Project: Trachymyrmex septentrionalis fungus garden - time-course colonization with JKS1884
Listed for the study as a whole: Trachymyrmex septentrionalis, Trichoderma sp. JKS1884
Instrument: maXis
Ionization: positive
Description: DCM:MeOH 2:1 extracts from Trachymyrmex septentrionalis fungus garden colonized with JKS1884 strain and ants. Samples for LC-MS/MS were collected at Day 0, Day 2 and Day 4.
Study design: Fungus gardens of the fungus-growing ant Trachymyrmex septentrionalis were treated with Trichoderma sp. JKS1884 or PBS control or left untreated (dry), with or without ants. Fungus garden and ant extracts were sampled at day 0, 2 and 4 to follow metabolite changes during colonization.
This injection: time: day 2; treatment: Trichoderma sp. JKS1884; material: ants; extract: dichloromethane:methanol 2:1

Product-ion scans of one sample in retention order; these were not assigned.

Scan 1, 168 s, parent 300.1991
99.0521 = 111 / 102.1006 = 47 / 115.0428 = 72 / 116.0764 = 27 / 116.1121 = 138 / 123.1197 = 180 / 133.1018 = 31 / 140.1477 = 29 / 143.0951 = 74 / 143.1239 = 30 / 144.0683 = 32 / 144.1066 = 129 / 145.0520 = 200 / 159.0682 = 265 / 162.0794 = 65 / 169.0998 = 55 / 176.0922 = 68 / 202.1083 = 1000 / 203.0836 = 30 / 203.1164 = 108 / 216.1251 = 613 / 217.1298 = 111 / 227.1402 = 137 / 238.0278 = 30 / 242.1370 = 29 / 245.1510 = 240 / 250.1608 = 66 / 284.1918 = 29

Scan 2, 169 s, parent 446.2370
99.0449 = 47 / 102.0970 = 1000 / 103.0938 = 50 / 104.1011 = 55 / 112.0426 = 42 / 117.0176 = 41 / 123.1189 = 240 / 128.1124 = 161 / 131.0871 = 56 / 144.0678 = 44 / 145.0538 = 213 / 170.0590 = 44 / 175.0220 = 38 / 175.0947 = 52 / 177.0379 = 39 / 184.1877 = 39 / 185.1730 = 63 / 199.0747 = 39 / 207.0559 = 36 / 216.1225 = 41 / 248.9007 = 43 / 259.1103 = 57 / 286.9886 = 45 / 305.1033 = 47 / 347.1469 = 37 / 362.1099 = 39 / 427.7320 = 37 / 446.2423 = 323

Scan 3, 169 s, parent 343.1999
102.0996 = 31 / 116.0816 = 102 / 123.1207 = 230 / 145.0529 = 295 / 146.0563 = 58 / 154.1229 = 34 / 159.0628 = 42 / 162.0786 = 53 / 185.1729 = 43 / 187.1447 = 109 / 199.1854 = 118 / 202.1098 = 1000 / 203.1148 = 69 / 204.1135 = 42 / 209.0465 = 33 / 227.1463 = 38 / 228.1247 = 95 / 228.1527 = 33 / 229.1566 = 37 / 243.1472 = 34 / 245.1488 = 64 / 255.2108 = 41 / 259.1142 = 31 / 261.0986 = 36 / 275.1689 = 34 / 284.1887 = 60 / 324.2167 = 82 / 325.1904 = 34

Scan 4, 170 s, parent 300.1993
99.0509 = 55 / 102.1000 = 73 / 115.0419 = 77 / 116.1112 = 186 / 123.1209 = 416 / 140.1454 = 55 / 142.1276 = 62 / 143.0968 = 63 / 144.1057 = 57 / 145.0530 = 352 / 146.0556 = 50 / 159.0697 = 105 / 162.0775 = 82 / 169.0994 = 98 / 176.0918 = 42 / 184.1702 = 42 / 198.1937 = 57 / 200.1483 = 47 / 202.1085 = 1000 / 203.1134 = 120 / 209.1336 = 41 / 216.1231 = 808 / 217.1289 = 121 / 227.1495 = 50 / 228.1272 = 56 / 242.1396 = 56 / 245.1512 = 295 / 246.1485 = 58

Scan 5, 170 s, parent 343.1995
102.0963 = 39 / 116.0760 = 62 / 123.1211 = 144 / 126.0614 = 38 / 129.1065 = 31 / 140.1403 = 32 / 144.0065 = 39 / 145.0521 = 255 / 146.0521 = 53 / 157.0891 = 32 / 162.0774 = 34 / 168.0673 = 42 / 171.1012 = 44 / 184.1321 = 41 / 185.1339 = 61 / 199.1832 = 129 / 202.1094 = 1000 / 203.1102 = 147 / 217.1188 = 51 / 227.1690 = 37 / 228.1215 = 41 / 243.1536 = 54 / 245.1492 = 42 / 254.8794 = 40 / 292.1418 = 42 / 324.2157 = 67 / 331.2153 = 32 / 341.2355 = 53

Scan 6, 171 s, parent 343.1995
102.0935 = 33 / 116.0718 = 43 / 123.1191 = 148 / 127.0868 = 32 / 145.0530 = 198 / 146.0563 = 46 / 162.0752 = 103 / 185.0523 = 36 / 190.9997 = 44 / 199.0497 = 34 / 199.1827 = 70 / 200.1125 = 35 / 200.1954 = 37 / 202.1089 = 1000 / 203.1109 = 73 / 207.1118 = 33 / 213.0564 = 33 / 213.1278 = 75 / 230.1151 = 33 / 235.0638 = 36 / 236.1034 = 39 / 243.1312 = 44 / 244.8799 = 38 / 245.1561 = 68 / 248.0326 = 41 / 266.0743 = 46 / 324.2159 = 34 / 341.2357 = 39

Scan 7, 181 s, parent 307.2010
98.0664 = 62 / 110.1004 = 49 / 114.1111 = 54 / 114.1327 = 1000 / 123.1223 = 108 / 141.0702 = 51 / 145.0544 = 51 / 146.0592 = 58 / 156.1024 = 59 / 178.1352 = 50 / 195.1152 = 54 / 211.0892 = 49 / 215.0455 = 69 / 221.0788 = 50 / 221.1150 = 55 / 228.1225 = 56 / 229.9092 = 56 / 233.0475 = 62 / 240.9771 = 60 / 246.1324 = 110 / 248.1970 = 51 / 265.0909 = 47 / 275.0485 = 53 / 304.9440 = 60 / 305.1402 = 65

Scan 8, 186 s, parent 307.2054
99.0458 = 61 / 100.0579 = 92 / 116.1107 = 577 / 117.1111 = 107 / 123.1225 = 401 / 124.1229 = 67 / 142.1356 = 98 / 143.9830 = 77 / 144.0675 = 81 / 145.0562 = 250 / 156.1024 = 82 / 159.0684 = 347 / 175.1470 = 64 / 176.0978 = 73 / 184.1371 = 127 / 202.1051 = 732 / 206.1209 = 301 / 213.0729 = 59 / 216.1235 = 1000 / 217.0672 = 67 / 217.1223 = 135 / 223.0079 = 61 / 228.1080 = 61 / 245.1486 = 68 / 246.1532 = 83 / 255.0563 = 67 / 284.1884 = 121 / 298.2119 = 60

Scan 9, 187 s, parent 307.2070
101.0257 = 40 / 102.0975 = 126 / 115.0456 = 55 / 116.1106 = 765 / 117.1133 = 42 / 123.1199 = 579 / 130.0854 = 46 / 142.1243 = 176 / 145.0532 = 160 / 148.0778 = 38 / 149.0653 = 48 / 159.0704 = 269 / 160.0691 = 69 / 171.1232 = 44 / 198.1889 = 68 / 200.1500 = 157 / 202.1082 = 1000 / 203.1132 = 118 / 206.1278 = 49 / 216.1233 = 629 / 217.1255 = 78 / 228.1221 = 58 / 241.1043 = 42 / 246.1255 = 58 / 248.1598 = 57 / 260.1269 = 45 / 284.1820 = 70 / 307.2057 = 37

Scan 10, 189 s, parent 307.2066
99.0467 = 65 / 115.0447 = 34 / 116.1112 = 808 / 117.1149 = 99 / 118.0882 = 30 / 123.1218 = 407 / 124.1239 = 86 / 142.1202 = 90 / 144.9953 = 36 / 145.0523 = 200 / 147.1221 = 41 / 159.0696 = 259 / 162.0775 = 63 / 169.0507 = 31 / 193.1249 = 40 / 198.1888 = 61 / 202.1081 = 1000 / 203.1104 = 225 / 216.1246 = 637 / 216.1947 = 33 / 217.1320 = 57 / 225.0890 = 31 / 228.1212 = 91 / 231.1477 = 43 / 260.1205 = 40 / 265.0971 = 31 / 291.1460 = 34 / 298.1941 = 42

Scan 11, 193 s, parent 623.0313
269.9366 = 43 / 287.9465 = 40 / 289.9442 = 63 / 290.9272 = 38 / 331.9543 = 103 / 333.9492 = 36 / 351.9594 = 79 / 353.9554 = 52 / 373.9627 = 45 / 393.9691 = 238 / 395.9655 = 44 / 413.9760 = 149 / 415.9715 = 152 / 455.9866 = 220 / 457.9828 = 56 / 475.9918 = 228 / 477.9890 = 397 / 478.9865 = 49 / 540.0051 = 1000 / 541.0075 = 127 / 558.0154 = 300 / 559.0170 = 42 / 623.0316 = 951

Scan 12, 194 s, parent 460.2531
99.0434 = 46 / 102.0977 = 1000 / 116.0775 = 47 / 123.1196 = 332 / 134.1016 = 50 / 145.0513 = 50 / 159.0665 = 55 / 167.0225 = 59 / 184.1702 = 103 / 201.1081 = 77 / 211.0658 = 46 / 216.1189 = 42 / 237.0893 = 45 / 245.1537 = 49 / 246.1411 = 46 / 247.0825 = 43 / 291.3462 = 54 / 296.0251 = 70 / 302.8723 = 46 / 351.1622 = 47 / 359.2538 = 50 / 402.1502 = 47 / 409.7683 = 45 / 444.2195 = 48 / 460.2575 = 259

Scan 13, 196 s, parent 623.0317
125.9944 = 38 / 269.9370 = 40 / 287.9468 = 41 / 289.9429 = 78 / 290.9261 = 39 / 291.9384 = 49 / 329.9574 = 43 / 331.9522 = 124 / 333.9470 = 39 / 351.9592 = 98 / 353.9549 = 59 / 373.9616 = 54 / 393.9704 = 232 / 395.9664 = 44 / 413.9773 = 161 / 415.9722 = 154 / 455.9848 = 198 / 457.9823 = 68 / 475.9923 = 228 / 477.9882 = 434 / 478.9887 = 44 / 540.0051 = 1000 / 541.0078 = 125 / 558.0163 = 360 / 559.0200 = 37 / 623.0313 = 986

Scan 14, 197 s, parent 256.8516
99.0465 = 44 / 99.9865 = 50 / 102.0970 = 1000 / 103.0993 = 48 / 104.1027 = 44 / 123.1191 = 423 / 124.1188 = 94 / 128.1100 = 67 / 130.0689 = 61 / 135.0394 = 55 / 143.0498 = 58 / 145.0528 = 456 / 151.0809 = 55 / 162.0791 = 69 / 184.1735 = 111 / 188.0299 = 63 / 196.0561 = 48 / 202.1088 = 930 / 203.1123 = 171 / 227.1432 = 66 / 228.1199 = 69 / 233.0629 = 54 / 238.0234 = 47 / 245.1420 = 42

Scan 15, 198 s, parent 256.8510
95.0911 = 112 / 99.0304 = 67 / 102.0389 = 70 / 102.0974 = 568 / 103.0958 = 59 / 123.1184 = 492 / 128.1089 = 215 / 140.1506 = 54 / 141.0903 = 91 / 145.0514 = 313 / 146.0597 = 91 / 148.9891 = 60 / 167.0813 = 59 / 184.1725 = 72 / 189.0842 = 62 / 202.1072 = 1000 / 203.1098 = 138 / 206.0819 = 86 / 207.0938 = 144 / 215.0578 = 105 / 227.1361 = 76 / 228.0982 = 54 / 230.0773 = 56 / 233.0693 = 443 / 245.1521 = 125 / 246.1545 = 66 / 251.0822 = 176 / 252.0827 = 85

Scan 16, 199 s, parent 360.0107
95.0916 = 43 / 130.0611 = 54 / 135.0719 = 50 / 162.1092 = 49 / 165.0939 = 38 / 175.0869 = 60 / 188.1350 = 44 / 191.0168 = 38 / 195.1052 = 47 / 199.1828 = 92 / 202.0847 = 60 / 202.9421 = 40 / 203.0662 = 1000 / 204.0720 = 120 / 205.0697 = 40 / 210.1386 = 40 / 216.1184 = 44 / 219.1148 = 38 / 227.1147 = 41 / 233.0662 = 59 / 241.0512 = 43 / 272.9263 = 51 / 287.1440 = 51 / 293.0321 = 41 / 306.1467 = 44 / 327.1577 = 50 / 337.2018 = 43 / 340.9977 = 40

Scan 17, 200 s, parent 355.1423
102.0973 = 48 / 123.0785 = 23 / 123.1210 = 89 / 143.1007 = 25 / 145.0533 = 40 / 153.0634 = 59 / 159.0662 = 125 / 169.0675 = 27 / 184.1429 = 24 / 187.0618 = 23 / 189.0826 = 151 / 191.0727 = 30 / 193.1400 = 32 / 195.0272 = 23 / 197.0515 = 61 / 202.1096 = 125 / 205.0740 = 63 / 207.0894 = 316 / 208.0960 = 48 / 215.0579 = 136 / 216.1240 = 182 / 217.1230 = 61 / 225.1106 = 41 / 233.0700 = 1000 / 234.0699 = 92 / 251.0812 = 315 / 252.0845 = 27 / 277.0782 = 24

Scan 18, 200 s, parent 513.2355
197.0506 = 104 / 207.0894 = 59 / 215.0596 = 154 / 233.0702 = 1000 / 234.0715 = 89 / 251.0797 = 335 / 252.0815 = 28 / 355.1411 = 198 / 356.1446 = 29 / 373.1534 = 180 / 374.1610 = 44

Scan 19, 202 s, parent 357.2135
102.0981 = 62 / 115.0191 = 28 / 115.0426 = 67 / 123.1196 = 265 / 140.1462 = 31 / 143.0991 = 63 / 144.0684 = 40 / 145.0526 = 128 / 159.0690 = 343 / 160.0684 = 40 / 176.0912 = 74 / 177.0466 = 23 / 189.0844 = 72 / 202.1088 = 487 / 203.1118 = 65 / 207.0956 = 46 / 215.0567 = 27 / 216.1239 = 1000 / 217.1284 = 95 / 228.1222 = 87 / 233.0689 = 230 / 242.1434 = 33 / 245.1562 = 54 / 251.0812 = 129 / 271.1589 = 38 / 324.2195 = 116 / 341.2503 = 24 / 355.1436 = 25

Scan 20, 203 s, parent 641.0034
110.0739 = 52 / 171.1121 = 45 / 217.0530 = 43 / 309.9480 = 44 / 378.9480 = 58 / 385.9314 = 43 / 428.0354 = 43 / 431.2287 = 44 / 454.1790 = 44 / 479.9196 = 47 / 499.1024 = 51 / 517.9959 = 76 / 538.9273 = 43 / 539.9949 = 123 / 582.0128 = 84 / 582.0530 = 49 / 583.0196 = 51 / 602.0261 = 1000 / 603.0256 = 308 / 604.0176 = 74

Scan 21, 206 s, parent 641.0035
116.0757 = 63 / 142.0062 = 59 / 175.1069 = 57 / 203.0549 = 54 / 261.0627 = 53 / 275.1655 = 52 / 376.9783 = 60 / 415.2127 = 55 / 416.0736 = 54 / 455.0098 = 81 / 477.9864 = 58 / 518.0123 = 71 / 518.1818 = 53 / 540.0013 = 54 / 540.9788 = 58 / 581.9388 = 52 / 598.3818 = 61 / 602.0211 = 1000 / 603.0264 = 183 / 603.1099 = 52 / 622.0289 = 68 / 637.9615 = 65 / 641.0076 = 162

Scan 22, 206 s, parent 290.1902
99.0345 = 43 / 102.0960 = 324 / 111.1207 = 44 / 116.0753 = 42 / 123.1214 = 193 / 124.1256 = 70 / 128.1026 = 37 / 136.0656 = 68 / 145.0511 = 300 / 149.0652 = 44 / 166.0916 = 39 / 177.1717 = 48 / 179.1065 = 47 / 181.1095 = 45 / 184.0948 = 41 / 184.1682 = 52 / 194.1492 = 47 / 197.0981 = 44 / 202.0782 = 60 / 202.1081 = 1000 / 203.1111 = 184 / 204.1101 = 70 / 228.1315 = 54 / 246.9265 = 36 / 248.1103 = 40 / 284.1792 = 51 / 288.2727 = 48

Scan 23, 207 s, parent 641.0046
158.9663 = 42 / 234.1287 = 50 / 269.1505 = 44 / 314.0236 = 51 / 329.0792 = 47 / 335.1137 = 48 / 345.1106 = 45 / 435.9810 = 43 / 450.2087 = 45 / 455.9855 = 65 / 458.1820 = 43 / 458.9964 = 73 / 501.1839 = 48 / 517.9987 = 80 / 540.0135 = 68 / 540.0731 = 52 / 554.8458 = 44 / 582.0087 = 63 / 588.6465 = 49 / 597.9628 = 54 / 599.9415 = 42 / 601.9548 = 51 / 602.0241 = 1000 / 603.0335 = 169 / 613.2192 = 50 / 617.9678 = 77 / 624.0111 = 44 / 641.0043 = 200

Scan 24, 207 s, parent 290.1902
101.0298 = 107 / 102.0959 = 304 / 105.0449 = 68 / 108.0931 = 46 / 123.1220 = 234 / 126.0577 = 38 / 128.1111 = 45 / 137.0736 = 41 / 145.0549 = 411 / 146.0546 = 38 / 153.0217 = 51 / 165.0152 = 38 / 165.1107 = 93 / 171.1224 = 43 / 175.0828 = 42 / 176.0471 = 47 / 177.1634 = 42 / 189.0882 = 45 / 192.0793 = 41 / 193.1365 = 81 / 202.1082 = 1000 / 203.1067 = 125 / 221.1595 = 47 / 225.1091 = 41 / 228.1229 = 88 / 245.1429 = 78 / 250.0592 = 60 / 284.1832 = 40

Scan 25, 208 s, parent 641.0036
109.0915 = 59 / 199.1804 = 54 / 211.1435 = 64 / 213.1243 = 100 / 218.0211 = 63 / 246.9607 = 52 / 249.3081 = 55 / 255.2164 = 50 / 275.2130 = 51 / 282.0959 = 50 / 293.1414 = 54 / 403.1153 = 52 / 435.9703 = 61 / 455.9947 = 77 / 459.1883 = 54 / 518.0038 = 163 / 519.0044 = 69 / 538.0167 = 61 / 539.9937 = 55 / 582.0174 = 76 / 582.3817 = 78 / 601.9033 = 59 / 602.0236 = 1000 / 602.9803 = 66 / 603.0430 = 145 / 603.8588 = 52 / 604.0388 = 55 / 640.9983 = 246

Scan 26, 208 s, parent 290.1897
102.0956 = 214 / 103.0960 = 40 / 121.1050 = 36 / 123.1207 = 271 / 127.0424 = 41 / 128.1049 = 33 / 136.0686 = 29 / 137.0600 = 30 / 143.0987 = 49 / 145.0534 = 306 / 147.1115 = 32 / 162.0756 = 45 / 170.0828 = 33 / 193.1228 = 39 / 202.1084 = 1000 / 203.1078 = 37 / 227.1386 = 46 / 228.1266 = 43 / 230.1520 = 33 / 242.1365 = 34 / 242.9160 = 31 / 245.1494 = 57 / 249.1026 = 33 / 265.0752 = 35 / 273.0332 = 30 / 284.1810 = 31 / 288.0057 = 30 / 288.1911 = 53

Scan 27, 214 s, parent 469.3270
102.0960 = 1000 / 115.0427 = 66 / 121.1037 = 59 / 123.1217 = 213 / 128.1138 = 56 / 132.0870 = 57 / 133.1055 = 71 / 168.1310 = 113 / 184.1737 = 65 / 190.9638 = 68 / 213.1317 = 89 / 220.9023 = 57 / 229.0969 = 56 / 230.9635 = 57 / 236.1231 = 54 / 239.0604 = 57 / 286.1612 = 91 / 304.0352 = 57 / 324.0840 = 67 / 395.1168 = 62 / 402.0165 = 61 / 425.2508 = 73 / 431.0386 = 58 / 469.3233 = 955

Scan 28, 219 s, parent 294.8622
102.0961 = 499 / 106.0739 = 71 / 121.1067 = 107 / 123.1214 = 424 / 124.1232 = 72 / 128.1125 = 98 / 141.0893 = 78 / 144.9968 = 67 / 145.0542 = 153 / 159.0690 = 144 / 160.0678 = 95 / 183.0535 = 67 / 193.1467 = 72 / 199.0165 = 72 / 202.1076 = 1000 / 208.1374 = 71 / 209.1390 = 110 / 216.1253 = 396 / 217.1323 = 151 / 227.1385 = 120 / 228.1261 = 160 / 229.1566 = 73 / 242.1397 = 70 / 245.1580 = 109 / 255.0228 = 68 / 284.1743 = 84 / 293.1761 = 158 / 293.2052 = 139

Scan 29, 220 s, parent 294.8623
99.0496 = 107 / 100.0432 = 40 / 102.0963 = 312 / 115.0441 = 116 / 123.0883 = 42 / 123.1216 = 274 / 124.1254 = 62 / 128.1082 = 67 / 136.0668 = 41 / 140.1478 = 49 / 145.0511 = 365 / 159.0656 = 212 / 162.0764 = 62 / 166.0905 = 45 / 184.1769 = 54 / 202.1088 = 1000 / 203.1083 = 83 / 207.0237 = 42 / 209.1355 = 61 / 214.9133 = 42 / 216.1238 = 566 / 217.1293 = 75 / 229.0419 = 49 / 237.1105 = 41 / 242.1372 = 50 / 245.1492 = 150 / 284.1844 = 66 / 293.1671 = 51

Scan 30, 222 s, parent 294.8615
95.0908 = 64 / 99.0489 = 137 / 102.0965 = 376 / 108.0973 = 53 / 123.1200 = 306 / 125.0652 = 46 / 134.1061 = 49 / 145.0530 = 287 / 149.0990 = 44 / 159.0688 = 104 / 193.1303 = 44 / 202.1075 = 1000 / 203.1135 = 146 / 204.1113 = 67 / 209.1303 = 60 / 210.1281 = 46 / 216.1225 = 334 / 217.1227 = 67 / 219.0800 = 49 / 227.1388 = 193 / 228.1236 = 87 / 231.1392 = 48 / 245.1535 = 76 / 250.9362 = 50 / 251.9693 = 50 / 270.9228 = 46 / 284.1857 = 56 / 285.1909 = 51

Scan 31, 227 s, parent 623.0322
125.9952 = 36 / 269.9380 = 40 / 287.9457 = 56 / 289.9436 = 60 / 291.9387 = 35 / 329.9587 = 44 / 331.9522 = 123 / 333.9486 = 47 / 351.9591 = 91 / 353.9540 = 47 / 373.9632 = 47 / 393.9703 = 231 / 395.9638 = 42 / 413.9770 = 152 / 415.9725 = 143 / 455.9863 = 194 / 457.9837 = 60 / 475.9923 = 231 / 477.9885 = 395 / 478.9886 = 41 / 540.0057 = 1000 / 541.0090 = 108 / 558.0163 = 332 / 559.0172 = 35 / 623.0316 = 956

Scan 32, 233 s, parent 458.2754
101.0261 = 49 / 102.0968 = 172 / 109.0689 = 52 / 123.1225 = 114 / 143.0608 = 51 / 145.0529 = 175 / 146.1155 = 46 / 147.0616 = 59 / 159.0628 = 47 / 175.1185 = 47 / 178.0586 = 49 / 184.1044 = 49 / 185.1717 = 146 / 192.1064 = 61 / 193.1195 = 61 / 201.1103 = 144 / 202.1051 = 119 / 218.1376 = 45 / 230.9963 = 49 / 245.9404 = 51 / 246.1315 = 65 / 258.1707 = 1000 / 259.1775 = 105 / 284.1838 = 65 / 309.0185 = 68 / 340.2545 = 49 / 403.0170 = 60

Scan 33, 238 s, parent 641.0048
249.1584 = 96 / 254.1089 = 45 / 279.1536 = 53 / 290.9758 = 56 / 316.0858 = 45 / 351.9498 = 64 / 441.0485 = 54 / 479.0551 = 56 / 519.1801 = 49 / 552.2895 = 45 / 562.0276 = 64 / 581.8627 = 52 / 582.0225 = 166 / 602.0222 = 1000 / 603.0322 = 197 / 604.0290 = 73 / 619.9832 = 50 / 641.0124 = 88

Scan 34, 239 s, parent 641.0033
173.1298 = 44 / 195.1170 = 41 / 231.0498 = 40 / 245.1179 = 42 / 274.1561 = 42 / 333.0865 = 42 / 383.1418 = 49 / 387.1264 = 41 / 412.1058 = 49 / 437.1408 = 36 / 451.0974 = 36 / 453.9352 = 43 / 476.9690 = 39 / 477.9889 = 39 / 518.0019 = 78 / 542.9995 = 36 / 562.9970 = 38 / 581.9969 = 76 / 584.6827 = 39 / 602.0211 = 1000 / 603.0226 = 82 / 604.0258 = 38 / 621.9990 = 50 / 622.0395 = 49 / 640.9988 = 117

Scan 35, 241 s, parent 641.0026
150.0555 = 57 / 206.1127 = 38 / 209.1219 = 38 / 247.1624 = 40 / 263.1061 = 46 / 271.0973 = 37 / 280.9774 = 39 / 300.9941 = 43 / 313.0339 = 40 / 331.1410 = 52 / 381.0409 = 44 / 423.1593 = 52 / 429.1643 = 64 / 477.9938 = 98 / 479.2258 = 55 / 518.0114 = 45 / 519.9919 = 83 / 534.1738 = 43 / 538.0126 = 50 / 540.0020 = 78 / 568.1533 = 62 / 601.9323 = 60 / 602.0209 = 1000 / 603.0245 = 99 / 606.3156 = 40 / 619.9656 = 48 / 622.0546 = 39 / 637.9659 = 67

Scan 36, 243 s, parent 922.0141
209.1138 = 67 / 231.0995 = 107 / 232.0970 = 28 / 239.0979 = 31 / 264.1400 = 39 / 353.1883 = 45 / 439.2032 = 29 / 548.4725 = 37 / 571.2584 = 32 / 658.7896 = 29 / 677.9520 = 36 / 704.9281 = 28 / 735.0558 = 28 / 789.9883 = 42 / 860.6743 = 28 / 860.9767 = 30 / 882.6141 = 41 / 883.5613 = 31 / 920.3798 = 33 / 922.0129 = 1000

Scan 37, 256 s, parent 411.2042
98.9845 = 50 / 120.0834 = 58 / 131.0956 = 59 / 149.0620 = 46 / 175.1007 = 45 / 189.0904 = 45 / 190.0765 = 51 / 207.0964 = 154 / 212.0937 = 44 / 219.0921 = 65 / 225.0877 = 49 / 228.9362 = 47 / 243.0877 = 183 / 244.0711 = 56 / 244.0952 = 135 / 252.0993 = 56 / 261.1016 = 1000 / 262.1069 = 139 / 269.0161 = 45 / 279.1115 = 92 / 301.0313 = 48 / 309.2037 = 46 / 341.2415 = 75 / 349.2437 = 52 / 353.9012 = 60 / 371.0505 = 50 / 408.0677 = 46 / 409.2657 = 52

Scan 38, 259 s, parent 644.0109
121.0890 = 99 / 193.0354 = 86 / 235.0008 = 60 / 251.1282 = 67 / 285.0398 = 68 / 290.0042 = 56 / 332.1500 = 76 / 338.2029 = 101 / 340.9716 = 71 / 369.1347 = 55 / 405.0901 = 72 / 433.9793 = 59 / 443.2456 = 56 / 454.9584 = 55 / 455.9919 = 90 / 461.0348 = 77 / 540.0028 = 115 / 554.2827 = 56 / 583.0254 = 76 / 597.9515 = 75 / 602.0189 = 740 / 603.0261 = 165 / 619.9549 = 68 / 637.9728 = 97 / 638.0143 = 62 / 639.9871 = 103 / 644.0101 = 1000

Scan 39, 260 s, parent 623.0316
245.9367 = 35 / 269.9380 = 46 / 287.9457 = 42 / 289.9416 = 73 / 290.9290 = 47 / 291.9391 = 37 / 311.9482 = 39 / 331.9529 = 129 / 333.9502 = 42 / 351.9596 = 88 / 352.9434 = 36 / 353.9563 = 54 / 373.9626 = 38 / 391.9753 = 35 / 393.9698 = 228 / 395.9651 = 46 / 413.9764 = 126 / 415.9718 = 143 / 455.9865 = 198 / 457.9825 = 62 / 475.9933 = 242 / 477.9885 = 388 / 478.9855 = 39 / 540.0055 = 1000 / 541.0075 = 129 / 558.0172 = 339 / 559.0177 = 35 / 623.0319 = 857

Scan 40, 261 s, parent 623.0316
287.9468 = 40 / 289.9426 = 53 / 329.9559 = 48 / 331.9543 = 109 / 351.9586 = 66 / 353.9556 = 43 / 373.9619 = 43 / 393.9703 = 202 / 413.9763 = 134 / 415.9719 = 120 / 455.9874 = 180 / 457.9833 = 60 / 475.9930 = 183 / 477.9882 = 358 / 478.9883 = 47 / 540.0060 = 980 / 541.0095 = 110 / 558.0161 = 318 / 559.0185 = 40 / 623.0316 = 1000

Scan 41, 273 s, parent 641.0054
231.0993 = 173 / 239.0552 = 105 / 277.0701 = 116 / 304.1448 = 105 / 313.1961 = 94 / 336.1541 = 114 / 354.1707 = 107 / 368.9842 = 130 / 384.2220 = 111 / 439.1708 = 94 / 455.9738 = 111 / 506.1110 = 94 / 517.1934 = 96 / 520.0117 = 128 / 539.9955 = 234 / 565.3738 = 109 / 574.0011 = 96 / 602.0208 = 1000 / 603.0215 = 194 / 620.8757 = 119 / 622.0281 = 94 / 626.1132 = 109 / 631.0120 = 107 / 638.3671 = 100 / 641.0026 = 241

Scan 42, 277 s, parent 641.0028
177.0532 = 74 / 247.0918 = 67 / 314.1602 = 68 / 330.9706 = 68 / 402.2726 = 71 / 467.0155 = 66 / 561.9907 = 71 / 565.6590 = 67 / 577.2641 = 84 / 580.2018 = 70 / 602.0270 = 1000 / 603.0316 = 140 / 623.3527 = 70 / 632.0091 = 79 / 641.0106 = 226

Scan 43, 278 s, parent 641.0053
184.0813 = 98 / 230.1103 = 93 / 269.1429 = 114 / 315.1033 = 85 / 330.9883 = 82 / 437.2116 = 76 / 513.2830 = 82 / 562.1771 = 75 / 582.0204 = 165 / 582.3591 = 85 / 602.0250 = 1000 / 603.0301 = 255 / 639.0969 = 73 / 641.0106 = 216

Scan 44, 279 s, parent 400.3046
95.0911 = 342 / 96.0959 = 67 / 103.0489 = 57 / 109.0836 = 59 / 109.1046 = 459 / 111.1221 = 87 / 115.9677 = 116 / 116.1175 = 63 / 123.1186 = 173 / 137.1362 = 325 / 138.1410 = 61 / 141.1278 = 84 / 144.1066 = 320 / 151.1475 = 130 / 151.9816 = 70 / 171.0642 = 54 / 190.9597 = 62 / 193.1952 = 851 / 194.2019 = 102 / 202.0983 = 54 / 211.2054 = 1000 / 212.2095 = 111 / 239.1991 = 86 / 257.2049 = 70 / 269.9442 = 58 / 308.9691 = 54 / 331.2159 = 63 / 400.3026 = 972

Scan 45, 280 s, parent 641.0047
127.0191 = 78 / 132.9852 = 83 / 134.0130 = 92 / 158.9736 = 82 / 186.0089 = 73 / 189.0395 = 78 / 241.1994 = 82 / 353.2238 = 73 / 381.2778 = 82 / 389.1262 = 86 / 469.1951 = 76 / 504.9682 = 82 / 511.1545 = 92 / 518.0035 = 158 / 519.0137 = 80 / 522.2672 = 79 / 579.0884 = 83 / 582.0233 = 114 / 601.9475 = 75 / 602.0218 = 1000 / 603.0307 = 266 / 617.9642 = 112 / 641.0065 = 111

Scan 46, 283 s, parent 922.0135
169.0998 = 45 / 247.0841 = 46 / 251.0626 = 42 / 255.1341 = 82 / 277.1437 = 131 / 299.1247 = 54 / 301.0902 = 50 / 302.0718 = 43 / 305.1759 = 242 / 390.8864 = 45 / 395.4305 = 40 / 411.8416 = 51 / 415.2325 = 62 / 525.1235 = 41 / 622.0529 = 41 / 641.1678 = 48 / 644.0139 = 43 / 677.9955 = 64 / 790.0045 = 41 / 790.7772 = 47 / 922.0247 = 1000

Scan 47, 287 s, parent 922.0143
185.0380 = 54 / 193.0857 = 68 / 257.1158 = 51 / 259.1519 = 52 / 261.1201 = 70 / 305.1738 = 143 / 321.9387 = 56 / 512.7897 = 50 / 632.3133 = 56 / 644.0196 = 77 / 922.0167 = 1000

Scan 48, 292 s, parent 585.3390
115.0407 = 47 / 123.1207 = 159 / 124.1217 = 28 / 159.0678 = 75 / 176.0953 = 51 / 202.1105 = 157 / 216.1239 = 1000 / 217.1281 = 142 / 228.1251 = 32 / 242.1383 = 58 / 298.2072 = 28 / 324.2124 = 116 / 371.2184 = 230 / 372.2196 = 75 / 414.0044 = 21 / 558.0190 = 71 / 585.3352 = 75

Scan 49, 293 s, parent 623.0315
269.9380 = 40 / 287.9477 = 48 / 289.9435 = 73 / 290.9287 = 47 / 291.9385 = 41 / 329.9585 = 39 / 331.9536 = 122 / 333.9501 = 40 / 349.9655 = 39 / 351.9583 = 81 / 353.9559 = 53 / 373.9645 = 44 / 391.9735 = 37 / 393.9699 = 212 / 395.9654 = 42 / 413.9760 = 163 / 415.9727 = 163 / 455.9868 = 198 / 457.9820 = 68 / 475.9930 = 224 / 477.9895 = 382 / 478.9873 = 45 / 540.0059 = 1000 / 541.0101 = 116 / 558.0175 = 331 / 559.0244 = 47 / 623.0322 = 907

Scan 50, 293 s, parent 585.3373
123.1207 = 255 / 159.0682 = 90 / 161.1174 = 57 / 163.0204 = 58 / 166.1590 = 47 / 172.0874 = 57 / 176.0923 = 73 / 202.1062 = 173 / 203.1128 = 45 / 216.1249 = 1000 / 218.1283 = 51 / 221.0821 = 82 / 222.8979 = 59 / 225.0752 = 47 / 295.1067 = 46 / 325.2180 = 69 / 326.2375 = 52 / 369.0071 = 59 / 371.2203 = 126 / 372.0518 = 51 / 434.6984 = 49 / 455.9825 = 85 / 477.0571 = 51 / 502.0039 = 50 / 537.3708 = 67 / 552.2014 = 47 / 558.0176 = 269 / 585.3434 = 145

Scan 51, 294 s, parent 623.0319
125.9957 = 37 / 269.9396 = 50 / 287.9474 = 45 / 289.9439 = 77 / 290.9293 = 43 / 291.9379 = 37 / 329.9590 = 47 / 331.9529 = 136 / 333.9482 = 38 / 351.9596 = 91 / 353.9548 = 47 / 373.9619 = 41 / 391.9744 = 34 / 393.9693 = 225 / 395.9669 = 45 / 413.9768 = 139 / 415.9724 = 134 / 455.9865 = 193 / 457.9825 = 55 / 475.9930 = 226 / 477.9890 = 359 / 478.9924 = 43 / 540.0056 = 1000 / 541.0094 = 119 / 558.0172 = 348 / 559.0182 = 34 / 623.0321 = 918
